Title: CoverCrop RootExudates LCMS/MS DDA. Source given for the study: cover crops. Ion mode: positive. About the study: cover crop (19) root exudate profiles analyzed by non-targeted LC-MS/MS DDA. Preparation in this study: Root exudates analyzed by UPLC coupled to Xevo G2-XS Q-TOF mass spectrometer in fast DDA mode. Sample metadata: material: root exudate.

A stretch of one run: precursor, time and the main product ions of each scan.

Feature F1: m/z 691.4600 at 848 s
# Product m/z	RelativeIntensity
115.1085	66
425.2334	79
427.2227	76
434.3643	53
474.9803	87
546.3637	58
573.3157	47
573.4194	71
607.4290	100
687.0920	55

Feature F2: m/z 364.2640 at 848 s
# Product m/z	RelativeIntensity
142.1627	57
164.0427	48
204.1781	48
207.1210	67
209.0686	48
225.1656	100
249.1123	57
269.1580	67
279.1928	88
292.2074	100
319.2332	93
323.0117	98
323.1882	45
323.2201	43
324.9841	48
333.1594	50
335.1085	48

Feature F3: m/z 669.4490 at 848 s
# Product m/z	RelativeIntensity
87.0437	50
101.0619	81
115.0754	56
117.0950	50
144.9465	86
170.0993	78
194.1199	100
221.9693	83
233.1785	61
235.2489	56
313.2765	61
388.1861	58
470.3888	56
492.3621	50
553.1820	78
571.5242	50
588.9790	92
619.4088	56
622.4241	53
623.3660	56
633.5059	67

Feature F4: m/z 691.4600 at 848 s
# Product m/z	RelativeIntensity
263.2430	77
305.1686	38
387.3613	54
389.2641	100
403.1089	38
500.3539	52
577.2108	83
604.1652	38
615.5317	44
646.3788	48

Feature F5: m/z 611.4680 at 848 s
# Product m/z	RelativeIntensity
115.1094	45
131.0747	43
133.0969	52
137.0548	55
246.1083	48
256.9553	48
300.2089	82
349.2053	55
427.3330	48
440.2602	45
458.3073	48
477.3686	45
534.0129	100
536.5525	68
553.4163	91
566.3563	86
583.0419	66

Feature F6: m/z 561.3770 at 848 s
# Product m/z	RelativeIntensity
253.1010	100
281.2979	100
430.2662	90

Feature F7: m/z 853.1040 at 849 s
# Product m/z	RelativeIntensity
117.0853	15
175.1386	23
282.0533	15
331.1135	14
342.7620	24
344.0311	18
350.2669	13
369.3845	19
372.1090	19
378.3242	19
432.0950	15
470.9583	14
633.4154	16
703.5428	20
730.5290	17
741.8146	15
796.5632	14
831.1176	43
832.1541	15
837.4594	16
845.6282	22
853.0919	100

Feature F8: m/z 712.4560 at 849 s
# Product m/z	RelativeIntensity
165.0984	66
191.1354	62
269.2502	72
323.1367	83
379.2422	62
518.7177	72
545.3024	69
611.5751	76
622.4700	66
669.5311	76
672.4622	100
694.5995	66

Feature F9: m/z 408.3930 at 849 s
# Product m/z	RelativeIntensity
86.0926	2
109.0998	2
130.1161	2
139.1080	2
159.1176	2
175.0384	2
214.2254	2
230.1320	2
282.9646	2
297.1937	5
326.3179	2
326.3464	100
327.3430	9
368.3969	3
374.2095	2
408.3922	6

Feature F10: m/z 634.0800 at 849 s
# Product m/z	RelativeIntensity
195.1454	10
243.9286	14
252.2047	11
275.2717	12
293.1042	7
301.2616	9
407.9294	7
418.2574	7
427.3146	7
459.3752	7
571.4458	7
576.0984	7
607.3771	7
607.3945	15
616.5466	18
634.0849	100

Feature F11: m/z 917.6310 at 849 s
# Product m/z	RelativeIntensity
118.0919	12
208.1009	10
269.1043	9
298.7173	10
589.5001	8
636.3958	9
660.5348	19
776.4540	10
819.6474	13
832.6716	14
843.6339	11
862.8878	9
911.1788	15
917.6411	100

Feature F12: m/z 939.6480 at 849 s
# Product m/z	RelativeIntensity
268.2826	26
426.3595	16
429.0906	16
520.4584	20
524.9713	15
570.6954	16
574.5068	18
582.4619	24
606.4563	16
670.4452	22
756.0027	28
787.6629	14
794.4785	19
815.4236	19
861.5825	25
865.5679	14
891.5781	29
898.9893	19
939.6388	100
